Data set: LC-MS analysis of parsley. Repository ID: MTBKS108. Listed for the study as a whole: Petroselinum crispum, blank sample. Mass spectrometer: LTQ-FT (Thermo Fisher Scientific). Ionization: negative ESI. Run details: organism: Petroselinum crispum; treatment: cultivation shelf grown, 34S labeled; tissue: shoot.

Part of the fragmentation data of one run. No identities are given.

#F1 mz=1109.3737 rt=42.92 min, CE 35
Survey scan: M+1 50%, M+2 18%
Big peaks: 655.3577, 675.3248, 704.4387, 889.2814, 927.5615
Mid-size peaks: 347.0850, 639.3708, 751.1414, 915.4579, 947.1586, 957.6553

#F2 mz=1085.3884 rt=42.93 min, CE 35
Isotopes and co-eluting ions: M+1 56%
Big peaks: 1049.2810, 1067.1694
Mid-size peaks: 334.9825, 565.1283, 859.2528, 923.2059, 959.1887, 992.7465, 1025.6318
Small peaks: 592.4620, 751.4642, 1041.0515, 1054.6332, 1067.8539

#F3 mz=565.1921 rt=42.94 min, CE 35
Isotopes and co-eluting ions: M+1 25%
Big peaks: 328.3143, 329.2784, 339.0603, 340.3007, 341.2559, 405.4712, 521.2132, 522.8934, 531.4705, 547.4650, 548.5203, 549.4323
Mid-size peaks: 276.8925, 481.3553

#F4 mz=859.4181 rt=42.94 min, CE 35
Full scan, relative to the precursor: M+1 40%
Big peaks: 841.4910
Mid-size peaks: 521.4892, 682.9291, 683.6451, 840.5698
Small peaks: 359.3784, 503.2965, 679.4896, 681.5203, 797.3255, 799.4980, 823.6061, 829.4634

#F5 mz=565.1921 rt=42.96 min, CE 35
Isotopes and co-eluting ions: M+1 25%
Big peaks: 327.1514, 328.2019, 329.3146, 339.2055, 340.2249, 341.2720
Mid-size peaks: 356.9348, 357.9345, 358.9642
Small peaks: 507.2723, 519.5942, 520.9941, 548.5696, 549.4445

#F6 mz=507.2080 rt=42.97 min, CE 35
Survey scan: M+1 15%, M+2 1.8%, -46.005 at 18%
Big peaks: 461.3640, 489.3370
Mid-size peaks: 240.9713, 324.8734, 331.3111, 345.3822, 447.2590, 488.4536
Small peaks: 157.0364, 174.9406, 285.0757, 327.3630, 471.4278, 477.3354

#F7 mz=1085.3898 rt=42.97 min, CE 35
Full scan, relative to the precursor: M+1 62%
Big peaks: 615.2714, 959.1476, 1049.5490, 1067.3420
Mid-size peaks: 621.2449, 631.4827, 671.5620, 799.3069, 962.3748, 1005.5669, 1021.3448, 1041.5640, 1055.8811, 1063.5657

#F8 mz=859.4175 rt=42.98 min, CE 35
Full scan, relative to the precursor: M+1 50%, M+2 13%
Big peaks: 841.5103
Mid-size peaks: 521.4783, 682.8898, 683.5574, 840.5599
Small peaks: 359.1835, 503.3130, 520.1693, 665.3472, 697.4332, 797.4593, 799.5356, 823.4459

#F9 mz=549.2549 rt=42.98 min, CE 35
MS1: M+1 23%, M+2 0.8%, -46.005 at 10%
Big peaks: 251.3172, 413.3461, 428.3472, 504.0329, 506.0714, 508.5731, 532.2199
Mid-size peaks: 304.9347, 371.1965, 377.1864, 417.4204, 429.0480, 463.4835, 491.5488

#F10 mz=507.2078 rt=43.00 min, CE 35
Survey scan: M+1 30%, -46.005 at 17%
Big peaks: 461.2613
Mid-size peaks: 240.9746, 488.6616, 489.3087
Small peaks: 325.0638, 327.1834, 337.3080, 345.3084, 421.0522, 445.0477, 447.4769, 465.2407, 477.1794

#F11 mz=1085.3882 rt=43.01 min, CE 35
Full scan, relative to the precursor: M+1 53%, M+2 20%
Big peaks: 623.4868, 921.3367, 1049.3593, 1067.4973
Mid-size peaks: 493.1734, 612.7450, 615.1234, 726.3041, 751.5499, 769.3743, 798.0812, 904.9271, 909.4866, 963.3412

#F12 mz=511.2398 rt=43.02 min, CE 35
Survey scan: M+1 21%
Big peaks: 213.1133, 335.3527, 451.3444, 464.4412, 465.3466, 493.4209
Mid-size peaks: 156.8661, 174.9736, 227.1722, 349.3348, 393.2759, 431.3072, 466.2014, 492.4025

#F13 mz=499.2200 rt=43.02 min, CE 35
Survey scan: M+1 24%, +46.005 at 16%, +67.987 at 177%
Big peaks: 285.2033, 453.3235, 455.2134, 461.3405, 463.2654, 481.5366
Mid-size peaks: 337.9956, 367.1788, 377.2360, 413.3484, 468.1005, 469.2612, 480.0144, 480.9154

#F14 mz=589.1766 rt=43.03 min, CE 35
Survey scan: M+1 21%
Big peaks: 301.0532, 545.2382, 571.2109
Mid-size peaks: 371.2231, 389.2731, 393.1100, 413.3414, 414.2385, 431.4421, 513.4240, 515.3167, 540.4649, 543.3248, 559.4011

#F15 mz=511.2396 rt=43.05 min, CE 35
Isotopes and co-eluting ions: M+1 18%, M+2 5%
Big peaks: 465.2983
Mid-size peaks: 175.0305, 213.1406, 227.0874, 335.2734, 349.2776, 431.1899, 451.3468, 464.2333, 475.3372, 493.2646
Small peaks: 161.0212, 202.0793, 492.2783

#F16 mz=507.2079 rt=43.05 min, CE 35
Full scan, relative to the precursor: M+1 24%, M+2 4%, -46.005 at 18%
Big peaks: 461.3451
Mid-size peaks: 488.4565, 489.2812
Small peaks: 325.3394, 333.2871, 447.2772, 463.4384

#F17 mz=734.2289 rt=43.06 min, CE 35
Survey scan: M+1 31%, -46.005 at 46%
Big peaks: 560.3583, 566.3589, 574.7108, 608.0003, 609.2799, 648.7230, 675.4804, 691.6811, 692.4488, 717.6803, 718.5078
Mid-size peaks: 564.2766, 599.3329, 713.8973

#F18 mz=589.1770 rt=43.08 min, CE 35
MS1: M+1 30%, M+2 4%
Big peaks: 301.1247, 393.2558, 413.2823, 414.3385, 431.1281, 543.1314, 545.3987, 571.0560, 571.6674
Mid-size peaks: 381.2231, 389.1232, 417.1320, 432.3229, 450.4408

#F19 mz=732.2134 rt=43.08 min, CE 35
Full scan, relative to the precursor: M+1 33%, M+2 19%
Big peaks: 269.0740, 545.2951, 563.3184, 605.2301
Mid-size peaks: 462.2831

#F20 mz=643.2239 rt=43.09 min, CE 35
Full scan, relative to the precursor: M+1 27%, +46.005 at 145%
Big peaks: 466.3647
Mid-size peaks: 465.3712, 467.4745, 624.4127
Small peaks: 373.0608, 448.2498, 449.4081, 580.2979, 582.3937, 625.3622

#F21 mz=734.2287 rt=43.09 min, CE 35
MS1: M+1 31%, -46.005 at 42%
Big peaks: 560.4381, 566.2582, 609.4656, 649.1192, 691.1513, 700.0319, 718.4247
Mid-size peaks: 544.8886, 565.2940, 608.3729, 613.2381, 615.2754, 664.3813, 719.3242

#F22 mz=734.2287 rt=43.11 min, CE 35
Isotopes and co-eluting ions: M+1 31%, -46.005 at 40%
Big peaks: 269.0859, 270.0919, 563.2167, 564.2770, 565.3456, 606.3204, 607.3061
Mid-size peaks: 271.1168, 462.2237, 463.2859, 545.2090, 546.2765, 547.3091, 605.2437

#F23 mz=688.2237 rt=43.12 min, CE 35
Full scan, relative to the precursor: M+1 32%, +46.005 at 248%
Big peaks: 269.0753, 556.3503, 563.2310
Mid-size peaks: 443.2558, 545.2098, 605.3766
Small peaks: 311.1193, 538.3987

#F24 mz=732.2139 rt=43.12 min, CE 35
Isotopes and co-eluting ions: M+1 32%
Big peaks: 269.0715, 545.2426, 563.2712, 605.2418
Mid-size peaks: 462.3353

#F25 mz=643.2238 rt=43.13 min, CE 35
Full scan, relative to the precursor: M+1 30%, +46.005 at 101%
Big peaks: 466.4185
Mid-size peaks: 465.4402, 467.4319, 624.3929, 625.4337
Small peaks: 301.0862, 373.1277, 447.3068, 448.3902, 580.4565, 581.8395, 582.6072

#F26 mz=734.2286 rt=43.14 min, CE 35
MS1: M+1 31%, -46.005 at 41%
Big peaks: 269.0875, 270.0600, 563.2509, 564.3189, 565.3599, 606.2726, 607.3021
Mid-size peaks: 271.1072, 462.2458, 463.3511, 545.4041, 546.2884, 547.3777, 605.3476

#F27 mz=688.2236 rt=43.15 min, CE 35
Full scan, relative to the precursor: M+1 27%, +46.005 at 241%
Big peaks: 269.0621, 556.3790, 563.2958
Mid-size peaks: 443.2458, 545.2558, 605.3178
Small peaks: 311.1627, 431.1474, 538.3568

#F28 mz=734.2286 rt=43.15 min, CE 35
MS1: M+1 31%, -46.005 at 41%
Big peaks: 268.9981, 564.4101, 565.2608, 607.2990
Mid-size peaks: 270.0362, 271.0532, 463.3636, 545.2454, 546.3117, 547.3562, 563.2809, 566.4199, 606.3868, 608.3676

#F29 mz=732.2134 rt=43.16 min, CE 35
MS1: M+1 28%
Big peaks: 269.1788, 563.3224, 605.2559
Mid-size peaks: 462.3508, 545.2242

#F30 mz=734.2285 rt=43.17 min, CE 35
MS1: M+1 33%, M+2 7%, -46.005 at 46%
Big peaks: 269.0848, 270.0804, 546.2446, 564.2737, 565.2615, 606.3079, 607.2119
Mid-size peaks: 271.0867, 462.2521, 463.1948, 545.2470, 547.3339, 563.2586, 605.4130

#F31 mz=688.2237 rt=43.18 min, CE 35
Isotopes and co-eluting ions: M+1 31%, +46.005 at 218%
Big peaks: 269.0936, 556.2929, 563.3098
Mid-size peaks: 545.2429, 605.3055
Small peaks: 311.1344, 443.2028

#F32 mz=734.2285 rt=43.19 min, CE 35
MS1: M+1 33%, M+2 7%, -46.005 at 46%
Big peaks: 269.0702, 564.5135, 565.2869, 566.2692, 607.2407, 608.3694
Mid-size peaks: 270.2073, 271.1512, 547.3085, 548.3967, 563.2565, 606.3034, 691.3250, 717.4948

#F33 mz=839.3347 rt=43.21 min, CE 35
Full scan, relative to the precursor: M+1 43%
Big peaks: 779.4268, 807.3985
Mid-size peaks: 747.4747, 789.5158, 821.3948

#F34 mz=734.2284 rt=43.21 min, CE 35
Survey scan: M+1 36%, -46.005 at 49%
Big peaks: 269.0623, 270.0313, 547.3734, 565.2781, 607.3493, 608.3900
Mid-size peaks: 271.1398, 546.2847, 548.3654, 564.2260, 566.2927, 606.5793, 691.5458, 717.4052

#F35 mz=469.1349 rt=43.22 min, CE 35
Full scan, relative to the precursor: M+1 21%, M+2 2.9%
Big peaks: 325.1777
Mid-size peaks: 367.1776
Small peaks: 161.0114, 305.1273, 336.2476, 425.1834

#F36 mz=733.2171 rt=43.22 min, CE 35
Big peaks: 269.0778, 546.2777, 563.3145, 564.2869, 605.2495, 606.2468
Mid-size peaks: 270.1084, 462.2484, 463.2791, 545.3120
Small peaks: 689.3503, 715.4109

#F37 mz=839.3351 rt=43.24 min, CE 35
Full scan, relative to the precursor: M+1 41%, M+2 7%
Big peaks: 779.4429, 807.3747
Mid-size peaks: 747.3928, 789.4540, 821.4594

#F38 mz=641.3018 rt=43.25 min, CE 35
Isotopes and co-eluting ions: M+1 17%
Big peaks: 465.3610
Mid-size peaks: 623.4386
Small peaks: 447.3760, 579.4733, 581.4667

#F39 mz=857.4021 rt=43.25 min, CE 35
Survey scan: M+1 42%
Big peaks: 839.4503
Mid-size peaks: 519.3448, 681.4566, 682.2956, 700.3207, 701.3597, 838.4703
Small peaks: 551.5021, 679.4122, 683.3342, 795.3755, 797.5919, 821.0202, 827.5333

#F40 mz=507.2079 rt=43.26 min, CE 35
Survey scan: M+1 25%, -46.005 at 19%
Big peaks: 463.2836
Small peaks: 449.3955, 465.0938, 490.3386, 491.3574

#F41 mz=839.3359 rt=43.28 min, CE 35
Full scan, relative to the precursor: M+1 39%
Big peaks: 779.3567, 807.4042
Mid-size peaks: 747.4212, 821.4794
Small peaks: 789.4651, 795.4689

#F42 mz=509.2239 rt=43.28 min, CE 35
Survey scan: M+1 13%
Big peaks: 463.3098
Small peaks: 462.1201, 490.3034, 491.4727

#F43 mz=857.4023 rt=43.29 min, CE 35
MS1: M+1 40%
Big peaks: 839.4656
Mid-size peaks: 357.3965, 519.4846, 592.3967, 681.4206, 682.3821, 699.3903, 700.4100, 701.4304, 827.4753, 838.5020
Small peaks: 777.5349, 813.4882, 821.3618

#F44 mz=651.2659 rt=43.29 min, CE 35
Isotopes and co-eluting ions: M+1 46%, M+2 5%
Big peaks: 615.4246, 633.2933
Mid-size peaks: 573.3612, 591.3481
Small peaks: 341.2398, 358.2698, 579.3568, 597.3306, 603.5199, 621.3458

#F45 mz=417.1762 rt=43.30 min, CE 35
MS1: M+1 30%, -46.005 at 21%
Big peaks: 357.2760, 370.8844, 372.0941, 373.1961, 399.0907
Mid-size peaks: 160.9560, 163.1182, 218.9541, 255.1267, 400.0711, 402.1762
Small peaks: 127.0359, 236.1178, 253.2953

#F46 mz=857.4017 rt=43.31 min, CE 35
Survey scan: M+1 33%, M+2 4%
Big peaks: 681.4470, 839.4700
Mid-size peaks: 357.3557, 519.3199, 700.3367, 838.5572
Small peaks: 551.4822, 682.3131, 699.2774, 766.3188, 795.3866, 797.4974, 813.2863, 827.5436

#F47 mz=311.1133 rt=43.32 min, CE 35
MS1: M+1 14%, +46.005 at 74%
Big peaks: 146.9990
Mid-size peaks: 249.0599, 267.1764, 283.1218
Small peaks: 102.9492, 126.8819, 165.0179, 217.1772, 226.9972, 229.1468, 239.1426, 275.2807, 296.1029

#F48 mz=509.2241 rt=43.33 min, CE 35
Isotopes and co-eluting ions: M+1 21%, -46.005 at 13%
Big peaks: 463.2553
Mid-size peaks: 473.1285, 491.3101
Small peaks: 333.1299, 449.3113, 465.3796, 490.3641

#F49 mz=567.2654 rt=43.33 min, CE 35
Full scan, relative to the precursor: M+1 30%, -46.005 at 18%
Big peaks: 327.3105, 404.9321, 447.3293, 495.2446, 506.6836, 525.2675, 531.3783, 548.5049, 549.4491
Mid-size peaks: 319.3068, 433.3228, 487.7752, 507.3478, 521.1064

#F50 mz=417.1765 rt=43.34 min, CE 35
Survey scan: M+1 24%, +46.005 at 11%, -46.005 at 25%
Big peaks: 373.1944, 399.2389
Mid-size peaks: 164.8973, 224.9703, 234.2133, 237.1238, 251.0692, 254.0140, 285.2162, 328.0864, 335.2865, 341.1857, 371.2847, 402.0894

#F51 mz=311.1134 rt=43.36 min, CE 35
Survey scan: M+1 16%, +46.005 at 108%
Big peaks: 147.0759
Mid-size peaks: 99.0387, 265.0016, 275.1583, 283.1655, 296.1619
Small peaks: 113.0589, 165.0921, 193.1973, 221.0203, 239.1400, 267.1259, 268.9560, 278.1362

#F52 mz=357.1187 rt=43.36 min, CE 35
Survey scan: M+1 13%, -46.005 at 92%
Big peaks: 194.2054, 195.1573, 313.1898
Mid-size peaks: 122.9917, 164.8604, 193.1375, 236.1564, 294.1608, 296.0965, 327.3806, 338.2083, 339.0959, 342.4061
Small peaks: 213.2242

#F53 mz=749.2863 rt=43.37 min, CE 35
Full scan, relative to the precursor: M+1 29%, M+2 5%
Big peaks: 349.1978, 573.7724, 625.3863, 626.2512, 704.6280, 705.3726, 730.5357, 731.3381
Mid-size peaks: 392.9191, 505.2130, 569.4398, 586.6756, 632.5421, 659.3630

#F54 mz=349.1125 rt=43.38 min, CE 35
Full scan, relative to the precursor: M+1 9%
Big peaks: 267.1434
Mid-size peaks: 155.1129, 205.1339, 305.2592, 331.2190
Small peaks: 223.1550, 289.2295

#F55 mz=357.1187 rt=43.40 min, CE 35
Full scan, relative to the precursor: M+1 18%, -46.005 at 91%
Big peaks: 194.1458, 310.1182
Mid-size peaks: 149.9854, 192.8859, 195.0429, 237.1220, 296.0226, 313.2787, 325.0444, 327.1370, 328.1270, 339.2885, 341.7989, 342.4209

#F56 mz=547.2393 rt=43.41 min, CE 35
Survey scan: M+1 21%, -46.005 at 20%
Big peaks: 503.3767, 529.2745
Mid-size peaks: 174.9847, 193.0788, 337.2175, 371.0890, 461.4642
Small peaks: 162.9855, 209.1951, 311.0697, 329.1879, 485.3472, 487.2345, 505.4523

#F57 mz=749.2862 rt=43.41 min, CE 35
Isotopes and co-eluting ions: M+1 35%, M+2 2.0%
Big peaks: 660.7448, 704.7435, 705.6262, 731.3867
Mid-size peaks: 392.9355, 473.7491, 488.3023, 505.2567, 572.4271, 573.1316, 625.3345, 703.1080, 726.4606, 730.3134

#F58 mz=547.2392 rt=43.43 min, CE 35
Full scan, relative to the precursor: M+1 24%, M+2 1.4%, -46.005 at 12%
Big peaks: 371.2910, 529.2768
Mid-size peaks: 192.8510, 209.1010, 329.2954, 337.3109, 415.3876, 488.1669, 503.3344, 505.4291
Small peaks: 175.0759, 234.8425, 284.2796, 311.8660

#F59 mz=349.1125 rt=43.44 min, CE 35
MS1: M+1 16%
Big peaks: 267.2765
Mid-size peaks: 155.0953, 205.1989, 305.1604, 331.1053
Small peaks: 98.8711, 223.1638, 289.1379

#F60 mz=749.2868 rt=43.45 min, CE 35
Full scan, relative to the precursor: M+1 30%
Big peaks: 573.3437, 625.4362, 660.8171, 686.7040, 701.3895, 704.7332, 731.4056
Mid-size peaks: 392.8848, 572.5748, 626.4326, 687.4453, 705.5507, 713.2898, 730.5345

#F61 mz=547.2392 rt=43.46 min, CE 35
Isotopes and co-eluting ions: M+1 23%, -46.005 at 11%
Big peaks: 371.2323, 487.2397, 529.2561
Mid-size peaks: 175.0512, 192.9509, 209.2487, 337.2260, 385.3279, 451.3604, 469.3695, 503.3472, 505.4267, 517.3279, 533.2581

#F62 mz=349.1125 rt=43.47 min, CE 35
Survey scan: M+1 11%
Big peaks: 267.2334
Mid-size peaks: 155.0117, 205.2436, 305.1695, 331.1830
Small peaks: 98.8866, 223.1630

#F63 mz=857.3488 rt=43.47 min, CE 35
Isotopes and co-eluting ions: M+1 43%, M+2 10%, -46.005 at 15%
Big peaks: 839.5349
Mid-size peaks: 519.4868, 681.4633, 700.5024
Small peaks: 311.1904, 357.4036, 501.3769, 551.4190, 579.4280, 680.8168, 682.3250, 821.4145, 827.5712, 838.4318

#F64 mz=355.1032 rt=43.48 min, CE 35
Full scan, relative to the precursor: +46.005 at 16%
Big peaks: 193.0651, 340.2914
Mid-size peaks: 311.1841, 324.7082, 336.9792
Small peaks: 106.9816, 149.0579, 223.1810, 273.3188, 327.2297

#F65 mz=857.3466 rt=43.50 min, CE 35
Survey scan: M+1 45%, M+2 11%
Big peaks: 839.4551
Mid-size peaks: 357.2886, 519.3110, 579.3863, 681.4482, 813.3298
Small peaks: 311.0962, 551.3176, 677.4116, 777.4634, 797.4793, 821.3813, 827.4167, 838.4479

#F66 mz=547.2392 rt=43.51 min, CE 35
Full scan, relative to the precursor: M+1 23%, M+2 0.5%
Big peaks: 372.1641, 487.3082, 530.2245
Mid-size peaks: 175.1794, 295.9791, 338.2996, 373.1120, 376.1693, 386.1033, 457.8055, 488.3733, 504.1746, 518.1191, 532.0300

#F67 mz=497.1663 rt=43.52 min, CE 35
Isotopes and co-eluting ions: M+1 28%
Big peaks: 162.9943, 333.1924, 479.1614
Mid-size peaks: 177.1264, 189.0040, 194.9566, 219.1431, 237.1839, 273.1596, 315.1961, 437.1382, 451.3952
Small peaks: 171.0461, 325.1416

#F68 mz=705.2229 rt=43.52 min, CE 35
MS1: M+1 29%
Big peaks: 371.2987, 378.7877, 486.4504, 521.1340, 528.4756, 529.5073, 619.1788, 661.1136, 686.6249, 687.4999
Mid-size peaks: 406.4045, 420.4555, 433.4985, 645.7468

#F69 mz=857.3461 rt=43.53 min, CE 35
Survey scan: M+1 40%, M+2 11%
Big peaks: 839.5732
Mid-size peaks: 357.3463, 519.4675, 551.4301, 579.3702, 681.3764, 827.6503
Small peaks: 311.1198, 349.1045, 677.4694, 701.4008, 771.3463, 812.7416, 821.3586

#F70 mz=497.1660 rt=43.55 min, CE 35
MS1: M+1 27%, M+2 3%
Big peaks: 163.0532, 333.2466, 479.3022
Mid-size peaks: 171.0757, 176.9804, 189.1211, 194.9957, 237.1826, 273.1370, 315.1569, 325.1971
Small peaks: 212.9128, 219.1584, 451.3706

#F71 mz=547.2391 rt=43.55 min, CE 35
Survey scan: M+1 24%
Big peaks: 178.7918, 269.3313, 372.3917, 386.2344, 401.0936, 486.4044, 530.5094
Mid-size peaks: 337.9940, 371.2827, 443.3320, 487.3712, 504.8591, 532.5012, 534.4216

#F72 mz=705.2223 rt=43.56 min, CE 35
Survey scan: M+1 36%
Big peaks: 528.6467, 615.4422, 687.4573
Mid-size peaks: 254.0230, 269.1864, 432.8830, 513.2238, 535.8552, 580.3738, 618.6050, 642.4210, 649.5166, 660.6273, 661.2792

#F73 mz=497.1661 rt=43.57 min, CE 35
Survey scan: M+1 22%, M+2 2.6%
Big peaks: 162.9714, 333.1459, 479.2899
Mid-size peaks: 171.0156, 177.0662, 189.0682, 194.9794, 219.1697, 237.0238, 273.1195, 451.2131
Small peaks: 230.9988, 315.1352, 325.1338

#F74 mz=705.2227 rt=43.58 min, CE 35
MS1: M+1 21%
Big peaks: 529.3155, 575.6976, 587.4084, 619.3106, 658.6522, 661.4158, 686.5385
Mid-size peaks: 361.1356, 513.2966, 571.5036, 605.3749, 629.3051, 642.5582, 687.4706

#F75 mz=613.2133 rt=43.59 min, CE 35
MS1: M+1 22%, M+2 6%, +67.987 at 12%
Big peaks: 399.1407, 417.2414, 457.8298, 539.2181, 551.3991, 569.2565, 595.3964
Mid-size peaks: 177.2077, 315.1924, 337.3644, 432.1489, 436.4771, 484.2966, 541.7762

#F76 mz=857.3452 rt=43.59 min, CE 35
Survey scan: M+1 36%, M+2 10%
Big peaks: 839.4146
Mid-size peaks: 311.0099, 519.3354, 520.4648, 579.4220, 681.5023, 682.6098, 827.4385, 840.4913
Small peaks: 357.2993, 551.4158, 679.4634, 695.4827, 797.6859

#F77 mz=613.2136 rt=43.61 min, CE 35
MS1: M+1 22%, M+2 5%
Big peaks: 399.2540, 417.0912, 458.3903, 569.3157
Mid-size peaks: 429.3928, 435.2824, 457.4743, 481.4289, 539.2106, 551.4101, 565.0367, 594.2284, 595.3657
Small peaks: 427.4749

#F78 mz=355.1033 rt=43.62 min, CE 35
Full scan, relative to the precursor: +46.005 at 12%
Big peaks: 193.1100, 337.1318, 340.1849
Mid-size peaks: 171.0178, 181.1131, 195.2254, 267.1642, 279.1218, 284.1620, 311.1614, 325.2989, 327.2614, 339.1625
Small peaks: 221.0656

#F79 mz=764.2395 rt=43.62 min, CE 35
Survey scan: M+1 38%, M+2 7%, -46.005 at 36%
Big peaks: 678.1790
Mid-size peaks: 592.2746, 673.7776, 677.5760, 746.2708
Small peaks: 349.2139, 350.2962, 555.7945, 563.2224, 595.4270, 601.0510, 703.4395, 719.5135, 720.4688

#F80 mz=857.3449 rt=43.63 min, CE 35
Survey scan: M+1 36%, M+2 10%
Big peaks: 839.4503, 840.4048
Mid-size peaks: 311.0679, 519.3884, 551.3922, 579.4460, 681.4523, 682.3735, 797.2973, 814.1959
Small peaks: 520.5220, 734.6612, 821.6700, 827.4374

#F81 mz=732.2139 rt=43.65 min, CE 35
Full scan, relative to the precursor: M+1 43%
Big peaks: 269.2970, 349.2136, 545.3500, 563.2742, 605.3712, 687.6164, 688.3513
Mid-size peaks: 299.1090, 555.2873, 556.3370, 593.3787, 617.1710, 713.3943, 714.3851

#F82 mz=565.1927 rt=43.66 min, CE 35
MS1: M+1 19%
Big peaks: 271.1248, 361.2982, 505.4578, 523.2938, 547.5447
Mid-size peaks: 228.9273, 269.0810, 339.2675, 357.2454, 403.3135, 473.2094, 519.1547, 521.2419, 528.6938

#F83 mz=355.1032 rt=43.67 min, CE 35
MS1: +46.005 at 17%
Big peaks: 192.9837, 326.9937, 336.0973, 337.1661, 339.3871, 340.1304
Mid-size peaks: 144.0900, 163.0769, 173.9555, 255.1575, 294.2041, 311.3316, 323.2712, 325.2659

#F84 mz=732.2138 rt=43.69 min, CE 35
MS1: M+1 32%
Big peaks: 349.1281, 563.1987, 605.1984, 688.4463
Mid-size peaks: 269.2717, 284.1607, 299.2856, 545.2612, 555.4322, 556.4044, 650.4909, 687.6204, 709.3759, 714.4938

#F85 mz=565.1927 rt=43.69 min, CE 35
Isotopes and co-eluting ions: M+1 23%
Big peaks: 270.0563, 361.3702, 403.2360, 505.3458, 547.4935
Mid-size peaks: 269.1025, 271.2199, 339.1887, 389.1914, 433.3699, 445.4660, 521.3874, 523.3118, 546.7289

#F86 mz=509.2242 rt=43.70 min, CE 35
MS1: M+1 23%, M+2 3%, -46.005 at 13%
Big peaks: 463.2691
Small peaks: 347.3077, 491.4542

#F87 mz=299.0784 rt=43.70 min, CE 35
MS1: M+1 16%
Big peaks: 239.1006, 255.1101
Mid-size peaks: 240.0873
Small peaks: 212.1727, 256.0846, 257.1417, 269.0823, 284.0984

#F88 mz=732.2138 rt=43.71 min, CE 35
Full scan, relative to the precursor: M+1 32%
Big peaks: 269.0511, 349.0547, 417.2682, 557.4717, 564.1776, 606.1957, 689.3444, 715.3317
Mid-size peaks: 299.1918, 300.2862, 325.2486, 457.3438, 594.2673, 675.3531

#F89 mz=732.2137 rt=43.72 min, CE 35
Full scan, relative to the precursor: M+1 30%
Big peaks: 349.2105, 563.2933, 688.4142
Mid-size peaks: 269.1755, 299.0889, 462.2455, 545.2488, 593.3762, 605.2769, 687.5161, 701.3942, 713.3071, 714.4619
Small peaks: 555.3819

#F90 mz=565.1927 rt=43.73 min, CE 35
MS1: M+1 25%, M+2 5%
Big peaks: 361.2449, 547.5702
Mid-size peaks: 269.1920, 270.0713, 271.1981, 403.1667, 505.4435
Small peaks: 229.1438, 339.2092, 356.9630, 433.2913, 502.4481, 519.2554, 528.4191

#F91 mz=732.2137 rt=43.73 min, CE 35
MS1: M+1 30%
Big peaks: 269.0235, 269.9110, 398.9821, 417.1089, 545.4106, 557.2567, 563.2845, 564.2499, 601.3538, 605.3812, 606.3580, 689.0229, 689.6431, 715.5605
